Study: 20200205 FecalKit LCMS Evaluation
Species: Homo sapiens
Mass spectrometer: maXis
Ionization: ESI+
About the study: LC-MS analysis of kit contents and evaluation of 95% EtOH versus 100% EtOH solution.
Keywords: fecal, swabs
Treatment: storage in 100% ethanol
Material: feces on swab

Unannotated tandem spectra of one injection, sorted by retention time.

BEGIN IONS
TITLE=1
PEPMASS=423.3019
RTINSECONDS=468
95.056 7
98.954 6
109.075 9
135.092 5
149.110 6
161.109 6
183.022 12
407.363 14
408.367 5
423.304 100
END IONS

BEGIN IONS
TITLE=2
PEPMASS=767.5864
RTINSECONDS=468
215.162 6
261.168 6
339.258 6
357.271 100
358.272 24
375.278 5
405.292 14
713.553 13
731.569 16
732.565 8
END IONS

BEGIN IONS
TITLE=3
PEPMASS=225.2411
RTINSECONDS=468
85.071 100
86.075 7
99.088 18
113.106 13
141.141 7
143.935 7
159.923 6
200.961 5
END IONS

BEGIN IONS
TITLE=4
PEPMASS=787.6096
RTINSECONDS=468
403.275 18
404.279 5
405.291 100
406.294 25
END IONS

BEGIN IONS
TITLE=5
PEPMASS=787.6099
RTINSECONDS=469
403.276 18
405.291 100
406.294 28
407.298 5
END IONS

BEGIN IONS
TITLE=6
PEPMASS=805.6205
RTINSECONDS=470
403.275 28
404.277 8
405.291 71
406.295 19
423.302 100
424.306 31
425.308 4
END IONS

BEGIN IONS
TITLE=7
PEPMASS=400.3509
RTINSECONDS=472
126.102 1
132.077 1
137.035 1
323.264 2
341.277 1
398.337 1
400.350 100
END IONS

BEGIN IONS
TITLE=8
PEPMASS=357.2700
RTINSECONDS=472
95.055 9
123.092 9
135.091 11
147.093 11
149.110 12
215.162 9
323.268 15
339.262 10
341.272 10
357.270 100
END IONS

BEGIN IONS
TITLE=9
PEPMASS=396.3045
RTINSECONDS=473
86.067 12
95.055 6
121.072 6
132.079 14
203.162 6
236.222 100
237.227 12
238.250 5
394.285 6
396.303 27
END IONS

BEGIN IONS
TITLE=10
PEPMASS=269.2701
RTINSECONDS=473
83.054 94
84.058 13
85.069 20
97.071 100
98.075 10
100.092 9
111.091 36
112.094 9
125.106 37
159.097 8
END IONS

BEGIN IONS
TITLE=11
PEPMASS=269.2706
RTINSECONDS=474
83.054 67
85.069 13
97.072 100
98.074 9
111.089 67
125.082 4
125.106 13
137.036 5
139.124 6
226.237 4
END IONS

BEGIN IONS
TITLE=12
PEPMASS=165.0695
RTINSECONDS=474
91.022 1
109.078 1
119.059 4
122.047 3
124.062 5
128.034 1
137.043 2
137.072 14
138.075 1
165.069 100
END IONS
